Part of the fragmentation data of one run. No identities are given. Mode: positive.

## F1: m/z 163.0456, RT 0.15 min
mass/charge RelativeIntensity
163.046 9
140.982 6
140.030 20
139.982 100
120.981 10
116.966 51
105.033 5
102.970 14
84.960 52
80.945 9

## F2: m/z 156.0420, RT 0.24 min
mass/charge RelativeIntensity
156.042 100
151.960 7
144.966 10
142.967 3
133.974 9
133.950 8
132.959 7
131.974 44
130.063 14
126.971 2
126.955 18
115.964 16
113.964 60
108.958 8
90.947 21
88.952 3
74.938 3
74.097 14
72.937 35
53.939 10

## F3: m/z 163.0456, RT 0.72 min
mass/charge RelativeIntensity
163.046 9
140.982 6
140.030 23
139.982 100
134.012 5
120.981 10
116.966 51
105.033 5
102.970 16
98.956 4
84.960 50
80.945 11

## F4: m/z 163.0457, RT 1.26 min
mass/charge RelativeIntensity
163.046 10
140.030 18
139.982 100
120.981 8
116.966 49
102.970 13
84.960 41
80.945 10

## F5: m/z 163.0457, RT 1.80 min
mass/charge RelativeIntensity
163.046 11
140.983 4
140.030 20
139.982 100
134.012 4
120.981 10
116.966 53
105.033 4
102.970 15
84.960 41
80.945 12

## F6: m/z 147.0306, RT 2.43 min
mass/charge RelativeIntensity
142.025 20
124.015 100
123.964 22
123.023 10
122.019 15
106.963 4
97.007 20
88.953 17
84.960 5

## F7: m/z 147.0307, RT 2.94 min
mass/charge RelativeIntensity
147.031 4
142.026 19
124.015 100
123.964 29
123.022 6
122.019 18
102.970 4
97.007 6
88.953 16
84.960 15

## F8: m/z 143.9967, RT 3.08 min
mass/charge RelativeIntensity
134.013 5
122.019 38
121.966 6
120.981 25
120.024 7
102.970 34
97.008 5
88.023 28
84.960 100
79.018 30
56.965 8

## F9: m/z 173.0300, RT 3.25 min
mass/charge RelativeIntensity
150.014 100
149.941 7
148.977 15
132.003 13
130.966 5
125.961 5
122.019 61
99.003 11

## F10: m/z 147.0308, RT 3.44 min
mass/charge RelativeIntensity
147.031 4
142.026 21
124.015 100
123.964 44
122.019 19
97.008 12
88.953 14
84.960 19
64.928 6

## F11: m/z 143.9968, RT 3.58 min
mass/charge RelativeIntensity
134.013 5
122.019 43
121.966 9
120.981 22
120.024 7
102.970 32
97.008 5
88.023 43
84.960 100
79.018 48
70.013 5
56.965 12

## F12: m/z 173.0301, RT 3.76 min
mass/charge RelativeIntensity
150.014 100
149.940 4
148.977 11
132.003 15
122.019 58
99.003 10

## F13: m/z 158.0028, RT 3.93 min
mass/charge RelativeIntensity
153.956 10
146.961 21
135.945 11
128.951 21
125.961 7
125.003 100
106.992 34
97.008 40
90.948 4
88.968 4
78.997 5
56.965 7
55.935 19

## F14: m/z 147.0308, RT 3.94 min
mass/charge RelativeIntensity
147.031 5
142.025 19
124.015 100
123.964 56
122.019 11
102.970 4
97.008 11
88.953 11
84.960 13
64.928 11

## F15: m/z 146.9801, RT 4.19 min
mass/charge RelativeIntensity
142.026 19
124.015 100
123.964 90
123.023 9
122.019 15
105.954 5
97.007 11
88.953 10
84.960 20
64.928 24

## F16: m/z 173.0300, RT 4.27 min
mass/charge RelativeIntensity
150.014 100
149.941 6
148.977 8
132.003 14
122.019 60
99.003 10

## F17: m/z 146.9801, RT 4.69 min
mass/charge RelativeIntensity
146.980 6
142.026 7
124.015 40
123.964 100
105.954 8
84.960 4
64.928 17

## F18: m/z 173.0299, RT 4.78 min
mass/charge RelativeIntensity
150.014 100
149.940 12
148.977 9
132.004 16
122.019 62
99.003 9

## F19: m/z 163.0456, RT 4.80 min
mass/charge RelativeIntensity
163.046 51
140.030 100
139.982 32
138.034 8
120.981 7
116.966 16
113.963 7
105.033 9
102.970 10
84.960 35

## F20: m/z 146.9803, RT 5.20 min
mass/charge RelativeIntensity
142.026 5
124.015 28
123.964 100
105.954 5
64.928 19

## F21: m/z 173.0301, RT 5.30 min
mass/charge RelativeIntensity
150.014 100
149.941 14
148.977 8
132.004 14
122.019 56
99.003 12
90.903 5

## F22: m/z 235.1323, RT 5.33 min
mass/charge RelativeIntensity
235.133 100
208.015 14
196.136 7
151.074 9
105.895 6
99.969 7
57.070 7

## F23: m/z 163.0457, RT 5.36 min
mass/charge RelativeIntensity
163.046 60
140.030 100
139.982 28
120.981 4
116.966 10
113.964 11
105.034 12
102.970 10
100.025 5
84.960 28

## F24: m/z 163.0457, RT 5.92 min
mass/charge RelativeIntensity
163.046 50
140.030 100
139.982 19
131.974 12
118.035 6
116.966 5
113.964 11
105.033 17
102.970 7
100.024 7
84.960 25

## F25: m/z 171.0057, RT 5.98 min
mass/charge RelativeIntensity
150.014 100
149.940 14
148.977 8
132.004 16
122.019 66
99.003 13
90.903 5

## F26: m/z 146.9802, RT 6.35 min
mass/charge RelativeIntensity
146.980 5
124.015 21
123.964 100
105.954 5
64.928 17

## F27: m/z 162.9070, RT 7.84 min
mass/charge RelativeIntensity
136.087 17
122.072 27
117.980 16
113.964 19
105.033 100
59.037 10
55.950 13

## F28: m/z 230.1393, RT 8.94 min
mass/charge RelativeIntensity
230.141 100
205.908 5
189.113 8
184.889 58
183.972 6
165.962 39
148.087 22
143.980 6
136.960 6
128.087 5
121.973 44
120.965 5
118.949 8

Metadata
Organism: Rattus norvegicus
Acquired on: maXis
This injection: blank injection
Method: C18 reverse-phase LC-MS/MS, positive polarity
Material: feces
Title: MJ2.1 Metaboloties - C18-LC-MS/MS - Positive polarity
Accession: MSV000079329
